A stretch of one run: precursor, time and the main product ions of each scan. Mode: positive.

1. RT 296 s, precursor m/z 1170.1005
top [>50%]: 424.0099, 456.0194, 482.9656, 483.4659, 483.9635, 484.4643, 509.9105, 710.4722, 711.4746, 711.9695, 712.4702. high [15-50%]: 420.0617, 425.0095, 426.0043, 455.0114, 457.0177, 458.0170, 479.9130, 484.9620, 485.4623, 510.9067, 511.9094, 512.9166, 514.9174, 517.9077, 519.9065, 710.9712, 712.9691, 713.4664. mid [4-15%]: 421.0604, 480.9250, 481.9137, 515.9144, 713.9734, 716.9622, 940.4854.

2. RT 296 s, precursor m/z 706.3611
top [>50%]: 474.9824, 475.9826. high [15-50%]: 424.0069, 475.4849, 476.4831, 476.9802, 477.4855. mid [4-15%]: 163.9855, 181.9877, 200.9268, 312.0275, 388.0492, 389.0571, 425.0086, 426.0038, 427.0064, 431.9791, 432.9825, 433.9723, 437.9466, 438.9508, 439.9466, 456.0202, 458.0089, 461.9381, 477.9788, 482.9628, 493.9464, 495.9384, 702.9883, 703.4916, 703.9882, 704.4887. low [<4%]: 262.0160, 411.9619, 494.9459.

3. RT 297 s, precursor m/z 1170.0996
top [>50%]: 424.0094, 456.0169, 482.9642, 483.9651, 484.4644, 509.9153, 711.4719, 711.9741. high [15-50%]: 425.0138, 426.0071, 455.0100, 458.0118, 483.4652, 484.9637, 510.9176, 511.9081, 517.9097, 710.4783, 710.9763, 712.4696, 712.9763, 713.4750. mid [4-15%]: 312.9503, 388.0511, 420.0596, 427.0106, 457.0235, 459.0190, 467.4539, 485.4636, 512.9144, 514.9107, 709.9731, 713.9727, 714.4580, 715.4732.

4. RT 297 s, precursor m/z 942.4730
top [>50%]: 479.9874, 480.9896. high [15-50%]: 481.9916. mid [4-15%]: 424.0102, 477.9914, 478.9933, 482.9912, 483.9696, 484.4680, 509.9123. low [<4%]: 426.0060, 456.0175, 483.4638, 484.9647, 711.4760, 712.4739.

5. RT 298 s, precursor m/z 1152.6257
top [>50%]: 474.9845. high [15-50%]: 475.4833, 475.9829, 476.4836, 702.4898, 702.9924, 703.4897. mid [4-15%]: 424.0074, 456.0182, 458.0164, 466.9966, 467.4960, 467.9986, 468.4982, 468.9910, 477.9763, 493.9478, 695.5054, 696.0008, 703.9910, 704.4926, 930.5112. low [<4%]: 457.0185, 697.0028, 930.9977, 931.5125.

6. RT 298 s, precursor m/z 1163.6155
top [>50%]: 474.9833, 475.9834. high [15-50%]: 456.0193, 475.4847, 476.4832, 476.9815, 482.9641, 702.9929, 703.4905, 703.9908, 704.4883, 704.9859. mid [4-15%]: 424.0084, 426.0070, 457.0199, 458.0153, 477.4818, 477.9809, 483.4693, 483.9656, 493.9423, 509.9128, 702.4904, 705.4883, 705.9923, 710.4725, 710.9725, 711.4672, 711.9709, 712.4682. low [<4%]: 420.0612, 459.0158, 484.4648, 495.9388, 511.9108, 931.9890.

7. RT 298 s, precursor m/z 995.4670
top [>50%]: 539.9313. high [15-50%]: 431.9778, 432.9803, 437.9495, 477.9880, 493.9466, 494.9453, 495.9438, 540.9305, 541.9255. mid [4-15%]: 294.0139, 315.0101, 341.9765, 409.9610, 433.9744, 434.9764, 435.9578, 438.9470, 439.9455, 440.9544, 449.9842, 456.0433, 461.9363, 475.9437, 479.0023, 479.9849, 496.9419, 536.0370, 545.9443. low [<4%]: 137.0222, 411.9676, 423.1940, 449.9406, 459.0056, 542.9233, 543.9370.

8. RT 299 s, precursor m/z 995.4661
top [>50%]: 478.1108, 540.0676. high [15-50%]: 432.0883, 438.0574, 494.0697, 495.0750, 496.0717, 541.0652, 542.0626. mid [4-15%]: 220.0011, 295.0778, 410.0723, 412.0745, 420.0518, 422.0514, 433.0882, 434.0818, 439.0641, 440.0539, 441.0561, 476.0630, 479.1137, 480.1278, 481.1163, 497.0699, 498.0597, 510.0483, 536.0864, 538.0551, 539.0492, 543.0651, 546.0874, 547.0888. low [<4%]: 436.1387, 448.0849, 951.2101.

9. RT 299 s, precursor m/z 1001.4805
top [>50%]: 478.1106. high [15-50%]: 479.1136, 480.1075, 542.0646. mid [4-15%]: 439.0643, 441.0616, 481.1117, 495.0717, 497.0655, 540.0687, 541.0698, 543.0642, 544.0653, 545.9980, 546.0780, 548.0759. low [<4%]: 368.0687, 410.0743, 432.0856, 433.0876, 438.0572, 494.0676, 496.0714.

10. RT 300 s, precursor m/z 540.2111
top [>50%]: 494.1918. high [15-50%]: 294.1751, 360.1632, 495.1962, 496.1967, 497.1966, 540.2094. mid [4-15%]: 136.0055, 137.1313, 164.1562, 179.1359, 201.0497, 260.1228, 262.1384, 264.1605, 274.1503, 298.1350, 313.1695, 337.1835, 344.1478, 374.1956, 420.1669, 429.3223, 432.1976, 433.2117, 434.2107, 435.1915, 438.1770, 440.2159, 476.1882, 478.2538, 494.3567, 510.1418, 514.2003, 522.3471, 538.2324.

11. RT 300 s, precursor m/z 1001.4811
top [>50%]: 478.2328, 480.2296. high [15-50%]: 479.2341, 481.2401, 496.1972, 542.1987, 544.2125. mid [4-15%]: 135.0810, 137.1103, 227.1400, 260.1292, 277.9947, 314.1353, 339.0060, 342.1649, 370.2462, 412.2572, 422.1766, 436.1871, 438.1776, 444.1753, 456.1978, 457.1676, 470.6581, 498.1857, 540.1985, 541.2123, 542.3314, 543.1981, 544.1591, 545.2507, 547.1874, 548.2356, 625.3177, 708.1216, 998.5663.

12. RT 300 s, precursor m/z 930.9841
top [>50%]: 478.2336. high [15-50%]: 479.2357, 480.2310.

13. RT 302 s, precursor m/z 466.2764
top [>50%]: 466.2697. low [<4%]: 146.0659, 180.1708, 226.1060, 227.1097, 259.1668, 269.1132, 283.0179, 288.1505, 292.2429, 312.1873, 354.7216, 371.1540, 375.9625, 383.1710, 387.2531, 402.7548, 405.2150, 405.2431, 410.1741, 412.2850, 418.1698, 419.1309, 420.2155, 420.2574, 422.6548, 424.2285, 432.2632, 436.2104, 440.7251, 446.7667, 453.2307, 455.2159, 456.2569, 464.2246.

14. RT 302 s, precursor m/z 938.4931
top [>50%]: 478.2324, 479.2354, 480.2299. high [15-50%]: 481.2326. mid [4-15%]: 482.2333.

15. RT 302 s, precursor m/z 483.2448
top [>50%]: 480.2294, 481.2330. mid [4-15%]: 479.2395. low [<4%]: 451.2301.

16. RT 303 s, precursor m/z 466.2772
top [>50%]: 112.9557, 135.0744, 146.0634, 152.1070, 169.0420, 180.1012, 189.1686, 200.0375, 207.0710, 227.0826, 231.0898, 267.1640, 278.1004, 299.6933, 306.2513, 313.0210, 332.8660, 343.1111, 351.6990, 359.9133, 386.8025, 390.2519, 395.2841, 402.1835, 410.9158, 416.0314, 424.2231, 427.7023, 430.2778, 432.2380, 432.7347, 433.8326, 436.7476, 437.2303, 464.2359.

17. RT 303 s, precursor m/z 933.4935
top [>50%]: 478.2324. high [15-50%]: 479.2349, 480.2292. mid [4-15%]: 481.2300.

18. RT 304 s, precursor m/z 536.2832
top [>50%]: 431.1879, 432.1923, 463.1658, 466.2700, 468.2719, 494.1942, 500.2932. high [15-50%]: 147.0563, 202.0837, 234.1522, 243.8192, 292.1782, 294.1684, 329.1943, 336.0657, 336.2977, 381.0622, 387.7859, 415.1715, 443.1896, 451.7954, 452.2397, 456.2526, 462.8189, 467.2708, 469.4062, 479.2479, 481.2375, 486.2500, 490.2800, 501.2792, 512.2068, 516.1603, 522.2419, 525.1068, 534.2921.

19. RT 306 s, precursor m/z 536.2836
top [>50%]: 494.2001. high [15-50%]: 146.0589, 253.1846, 270.1823, 306.1195, 318.2456, 333.2844, 339.2590, 343.1487, 360.1708, 374.2168, 434.9203, 438.1706, 442.2535, 466.2734, 467.2689, 468.2715, 469.9244, 474.7258, 475.1639, 478.2395, 479.2314, 479.8480, 484.2794, 491.2198, 500.2959, 502.3723, 503.7606, 509.6835, 516.2998, 517.2785, 518.1842, 520.2504, 532.6461, 533.7491. mid [4-15%]: 289.1416.

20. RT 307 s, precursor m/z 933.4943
top [>50%]: 478.2322. high [15-50%]: 479.2351, 480.2292. mid [4-15%]: 481.2324, 482.2372.

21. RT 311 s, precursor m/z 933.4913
top [>50%]: 478.2317. high [15-50%]: 479.2312, 480.2283, 481.2306. mid [4-15%]: 468.2568, 478.4136. low [<4%]: 241.0114, 303.9914, 334.6512, 402.1115, 479.8861, 691.2942.

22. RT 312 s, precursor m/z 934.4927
top [>50%]: 478.2311, 480.2214. high [15-50%]: 479.2337. mid [4-15%]: 277.1852, 305.0336, 377.0786, 398.2537, 448.1728, 450.2272, 466.2721, 469.2638, 474.7666, 477.7481, 478.2964, 481.2368, 481.3526, 482.2513, 486.2786, 666.2399, 727.1227, 771.0071, 918.1382.

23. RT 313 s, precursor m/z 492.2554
top [>50%]: 160.1191, 165.0141, 278.1971, 312.0890, 361.9670, 365.1455, 460.6936, 461.2278, 490.2131. high [15-50%]: 210.1126, 218.0508, 239.0507, 253.0452, 258.2802, 283.0515, 308.8626, 315.2651, 365.1092, 368.9298, 405.2554, 406.1676, 419.1312, 425.1342, 433.0045, 440.7254, 444.8423, 448.1630, 455.1823, 456.2809, 464.2333, 470.6795, 474.1489, 474.2920, 486.8006, 488.2180, 489.2343.

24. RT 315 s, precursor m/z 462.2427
top [>50%]: 358.2730, 427.2263. high [15-50%]: 68.9178, 135.0799, 153.1177, 157.0188, 161.1305, 164.1026, 186.0202, 201.0665, 206.0843, 221.0588, 269.2177, 273.0291, 304.8947, 326.2183, 366.1556, 377.0903, 380.2197, 382.2677, 384.2198, 390.2982, 394.2365, 398.1149, 407.3896, 408.2336, 419.3022, 425.1915, 428.2197, 428.9756, 429.4003, 440.1906.

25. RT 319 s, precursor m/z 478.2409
top [>50%]: 157.0388, 476.2203. high [15-50%]: 279.1906, 289.9373, 295.1628, 307.1894, 365.1548, 412.1156, 460.2011, 462.2090, 467.7995, 468.4368.

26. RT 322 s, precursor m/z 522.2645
top [>50%]: 522.2604. high [15-50%]: 520.2577. mid [4-15%]: 123.0415, 135.0809, 140.0648, 159.1233, 169.0370, 173.0770, 186.1289, 230.0558, 242.2834, 251.0797, 252.2732, 316.7439, 319.0399, 366.1824, 367.8486, 407.2049, 421.1995, 432.2551, 433.4767, 433.8372, 440.8507, 441.3063, 443.0893, 443.1689, 444.8926, 451.2078, 455.2416, 462.0829, 471.1156, 479.1677, 484.3839, 519.2122, 520.1955, 520.3366.

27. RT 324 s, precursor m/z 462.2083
top [>50%]: 119.8458, 165.0728, 208.1695, 278.0640, 284.9867, 337.8522, 359.2756, 396.2504, 422.2783, 427.2258, 440.1527, 440.1987, 442.2054, 448.2192. high [15-50%]: 137.0804, 220.0566, 254.8910, 258.1296, 262.0778, 299.0185, 365.1621, 375.2025, 391.3017, 410.1982, 421.8694, 427.6696, 428.2380, 429.2599, 460.2631.

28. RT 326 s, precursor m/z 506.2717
top [>50%]: 506.2658. mid [4-15%]: 504.2137. low [<4%]: 125.0056, 133.1358, 173.0826, 179.1016, 203.0445, 215.0753, 252.1631, 279.1977, 301.1961, 306.2070, 333.2230, 349.0959, 354.0556, 360.6738, 369.1675, 371.1779, 383.8930, 392.1694, 400.0442, 404.7554, 404.8676, 405.1840, 427.1482, 427.2840, 437.1625, 443.1363, 460.2314, 462.2165, 464.7704, 470.2874, 474.1801, 483.2903, 487.2785, 503.2957.

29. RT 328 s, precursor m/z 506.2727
top [>50%]: 506.2652. mid [4-15%]: 504.2157. low [<4%]: 146.0543, 165.0758, 205.1259, 221.1540, 226.9544, 251.1780, 262.8589, 263.1236, 268.0994, 277.0866, 293.0165, 347.1760, 360.1902, 365.1441, 372.1680, 384.2597, 388.9127, 389.2071, 392.9897, 396.2476, 426.9385, 437.2609, 438.6771, 439.1456, 442.1857, 449.9751, 474.0848, 477.0537, 480.2614, 488.2342, 492.1384, 493.4241, 498.0861, 498.7260.

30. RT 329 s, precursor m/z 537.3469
top [>50%]: 537.3401. mid [4-15%]: 135.0741, 170.0895, 184.1062, 195.1087, 213.1762, 221.0975, 234.1099, 270.1169, 272.1587, 280.1927, 306.2032, 335.2968, 343.1820, 353.3104, 374.1322, 374.1984, 389.8941, 399.6936, 438.1645, 450.2617, 459.7504, 464.1694, 468.5018, 469.3035, 478.2337, 489.0608, 494.2062, 498.4899, 504.2457, 505.2494, 506.2789, 518.3928, 520.2297, 534.2736, 534.3904.

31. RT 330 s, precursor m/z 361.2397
top [>50%]: 98.0418, 132.9016, 133.0622, 138.1424, 156.9516, 158.0557, 158.9666, 169.0372, 178.9709, 185.0824, 226.9631, 251.1966, 275.1119, 301.1671, 303.0975, 311.2987, 328.2422, 330.0151, 347.0162, 359.1438, 359.2574. high [15-50%]: 359.1996.

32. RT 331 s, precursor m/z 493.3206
top [>50%]: 142.0551, 151.0608, 171.0562, 194.0755, 243.1205, 259.2020, 288.9189, 338.8518, 359.9588, 383.1553, 391.9161, 428.2791, 437.2347, 475.7144, 486.2163, 490.2394, 490.3461, 491.2686.

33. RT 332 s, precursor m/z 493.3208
top [>50%]: 135.0460, 156.9388, 194.1142, 212.0497, 233.1845, 243.1203, 272.2861, 288.9279, 289.9267, 293.1995, 359.1320, 366.1438, 369.1969, 376.8581, 382.1973, 409.1667, 425.1500, 430.6587, 433.1239, 450.2057, 454.3030, 473.3381, 490.2421, 491.2194, 491.3718, 491.8056.

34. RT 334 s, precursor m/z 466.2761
top [>50%]: 147.0731, 159.1231, 195.0388, 208.8995, 238.0451, 277.1222, 293.2098, 326.1928, 357.3164, 380.9066, 415.7635, 430.2871, 458.7044, 458.8536, 459.4080, 463.3454, 463.7611, 464.2440. high [15-50%]: 438.2375.

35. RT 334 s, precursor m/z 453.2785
top [>50%]: 424.2225. high [15-50%]: 218.0548. mid [4-15%]: 91.0539, 105.0686, 109.0243, 119.0452, 127.0272, 134.0349, 134.0579, 136.0715, 137.0542, 138.0883, 147.1141, 154.0413, 160.0106, 164.0687, 183.0175, 200.0468, 201.0281, 219.0597, 226.9566, 358.3442, 377.3065, 385.1759, 394.2322, 402.2155, 406.2064, 410.2182, 412.2444, 414.2390, 425.2229, 439.2886, 450.2845, 450.3959, 451.2829, 451.3192.

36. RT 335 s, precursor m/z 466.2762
top [>50%]: 187.1103, 203.1519, 207.0855, 209.9365, 212.9668, 215.1245, 228.0766, 232.0494, 245.1170, 279.7461, 288.1708, 348.2143, 380.2546, 386.0751, 416.2321, 436.2199, 438.0343, 446.2327, 464.2630.

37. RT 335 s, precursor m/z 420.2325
top [>50%]: 420.2269. mid [4-15%]: 122.0940, 135.0693, 149.0202, 165.0089, 180.9946, 193.0842, 205.0769, 209.1097, 245.1294, 292.2259, 330.1556, 331.1183, 337.1289, 359.9589, 361.2250, 367.1503, 387.2336, 389.8386, 391.2270, 397.1981, 401.0351, 405.9767, 418.1454, 418.2078.

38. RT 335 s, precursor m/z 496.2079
top [>50%]: 434.1522, 494.2069, 494.5598. high [15-50%]: 164.0618, 203.0526, 240.1041, 244.9830, 251.1931, 256.1255, 258.1361, 290.9242, 292.9136, 308.8939, 317.1903, 327.1932, 341.1346, 347.1121, 374.1317, 405.8123, 431.1467, 439.3474, 444.2252, 447.1792, 465.2886, 471.7680, 476.2226, 479.2242, 480.2748, 481.2437, 488.2022, 493.2435, 493.3031.

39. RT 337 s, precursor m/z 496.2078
top [>50%]: 494.2113, 494.2652. high [15-50%]: 167.0687, 181.0780, 205.1287, 357.1444, 409.2364, 439.3609, 458.2899, 492.2531, 493.2520, 494.5656. mid [4-15%]: 149.0546, 151.0782, 157.0216, 220.9527, 278.2938, 314.0758, 352.1593, 393.2105, 398.8746, 400.8487, 402.2646, 419.8738, 420.2246, 431.2303, 433.8275, 437.0693, 454.2111, 457.3640, 459.0170, 464.2812, 465.2209, 478.2411, 486.2658, 493.1764.

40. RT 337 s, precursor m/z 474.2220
top [>50%]: 442.1953. high [15-50%]: 57.9371, 108.0852, 117.0690, 127.0321, 133.0853, 149.0594, 149.1250, 152.0780, 155.0225, 156.0280, 157.0266, 165.0107, 167.0919, 170.0455, 186.0532, 198.0809, 202.0474, 230.0924, 243.0466, 276.0764, 278.9416, 279.1245, 350.1341, 368.8539, 378.8401, 395.3130, 417.0238, 424.1926, 443.2535, 444.1907, 444.2262, 445.2041, 447.2980, 459.2942, 472.3485.

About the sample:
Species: Cyanobacteria
Instrument: maXis
Study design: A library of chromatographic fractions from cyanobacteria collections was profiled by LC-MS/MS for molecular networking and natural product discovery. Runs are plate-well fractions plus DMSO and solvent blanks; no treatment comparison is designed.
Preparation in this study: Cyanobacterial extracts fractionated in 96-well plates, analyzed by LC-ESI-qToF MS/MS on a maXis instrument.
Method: LC-ESI-qToF MS/MS, maXis
Project: Cyanobacteria
